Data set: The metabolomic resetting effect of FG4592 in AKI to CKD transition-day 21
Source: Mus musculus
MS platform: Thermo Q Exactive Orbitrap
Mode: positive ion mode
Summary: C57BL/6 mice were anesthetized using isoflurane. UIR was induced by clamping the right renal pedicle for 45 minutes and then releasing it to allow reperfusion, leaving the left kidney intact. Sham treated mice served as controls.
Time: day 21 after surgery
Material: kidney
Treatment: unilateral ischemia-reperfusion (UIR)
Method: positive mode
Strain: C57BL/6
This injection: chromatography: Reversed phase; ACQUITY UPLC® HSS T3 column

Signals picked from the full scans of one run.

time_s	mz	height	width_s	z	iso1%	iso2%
364	107.1	5.5e5	27	-	-	-
364	138.1	5.1e5	15	-	-	-
364	231.2	3.6e5	8	-	-	-
364	206.1	3.0e5	20	-	-	-
364	160.1	2.2e5	59	-	-	-
364	211.1	2.0e5	23	-	-	-
364	359.1	2.0e5	8	-	-	-
365	128.1	2.2e6	6	1	15	-
365	102.1	1.0e6	92	-	-	-
365	279.1	5.4e5	16	-	-	-
365	192.1	2.6e5	15	-	-	-
365	236.0	2.3e5	6	-	-	-
365	137.1	2.2e5	18	-	-	-
367	196.1	9.9e5	6	-	-	-
367	144.1	6.9e5	18	-	-	-
367	126.1	6.2e5	5	-	-	-
367	341.0	3.9e5	6	-	-	-
367	342.1	3.1e5	11	-	-	-
367	171.1	2.4e5	25	-	-	-
368	243.2	2.3e6	8	-	-	-
368	190.1	1.1e6	12	-	-	-
368	158.1	5.1e5	22	-	-	-
368	223.1	4.3e5	6	-	-	-
368	183.1	2.2e5	8	-	-	-
370	205.1	2.2e6	11	-	-	-
370	301.1	8.3e5	30	-	-	-
370	178.1	8.0e5	11	-	-	-
370	376.1	4.9e5	6	-	-	-
370	132.1	4.3e5	25	-	-	-
370	138.1	3.8e5	8	-	-	-
370	203.1	3.7e5	6	-	-	-
370	223.1	3.1e5	9	-	-	-
370	182.1	2.0e5	14	-	-	-
372	280.2	3.6e6	8	1	11	-
372	324.2	2.7e6	16	-	-	-
372	178.1	1.6e6	5	-	-	-
372	123.1	1.6e6	37	-	-	-
372	128.1	1.0e6	20	-	-	-
372	189.1	8.4e5	6	1	11	-
372	126.1	6.4e5	12	-	-	-
372	129.1	3.5e5	19	-	-	-
372	165.1	2.8e5	8	-	-	-
372	170.1	2.6e5	21	-	-	-
372	209.1	2.2e5	11	-	-	-
372	185.1	2.0e5	20	-	-	-
373	155.0	2.2e6	9	-	-	-
373	102.1	9.2e5	8	-	-	-
373	140.1	3.1e5	45	-	-	-
375	232.2	3.2e6	8	1	12	-
375	170.1	8.7e5	6	-	-	-
375	144.1	5.3e5	9	-	-	-
375	151.1	4.5e5	6	-	-	-
375	308.0	4.4e5	5	-	-	-
375	176.1	4.0e5	6	-	-	-
375	310.0	3.9e5	11	-	-	-
375	187.1	3.2e5	22	-	-	-
375	206.1	2.8e5	14	-	-	-
375	157.0	2.1e5	52	-	-	-
376	303.2	3.6e6	5	-	-	-
376	155.0	2.5e6	11	-	-	-
376	171.1	2.2e6	22	1	9	-
376	102.1	1.8e6	23	1	6	-
376	170.0	1.3e6	400	-	-	-
376	104.1	9.9e5	57	-	-	-
376	144.1	8.6e5	14	-	-	-
376	260.1	7.4e5	8	-	-	-
376	325.2	5.5e5	19	-	-	-
376	247.1	5.3e5	5	-	-	-
376	199.2	5.1e5	32	-	-	-
376	107.1	4.7e5	9	-	-	-
376	138.1	4.6e5	14	-	-	-
376	179.1	2.9e5	33	-	-	-
376	423.2	2.5e5	11	-	-	-
376	152.1	2.4e5	16	-	-	-
378	255.1	6.4e5	5	-	-	-
378	144.1	6.4e5	6	-	-	-
378	237.1	5.7e5	17	-	-	-
378	208.1	5.3e5	9	-	-	-
378	151.1	4.8e5	19	-	-	-
378	261.1	2.9e5	9	-	-	-
379	618.8	3.0e5	5	-	-	-
379	100.1	2.5e5	28	-	-	-
381	151.1	1.3e6	5	1	17	7
381	111.1	4.8e5	11	-	-	-
381	167.0	4.0e5	26	-	-	-
381	185.1	2.6e5	19	-	-	-
381	182.1	2.6e5	8	-	-	-
381	137.1	2.3e5	34	-	-	-
381	182.1	2.0e5	12	-	-	-
382	205.1	2.0e6	8	-	-	-
382	258.1	9.1e5	5	-	-	-
382	229.2	8.9e5	8	-	-	-
382	129.1	3.9e5	12	-	-	-
382	151.1	3.5e5	8	-	-	-
384	113.0	1.6e6	6	-	-	-
384	247.1	6.4e5	8	-	-	-
384	222.1	3.9e5	32	-	-	-
384	139.0	2.4e5	31	-	-	-
384	122.1	2.2e5	20	-	-	-
384	311.1	2.1e5	6	-	-	-
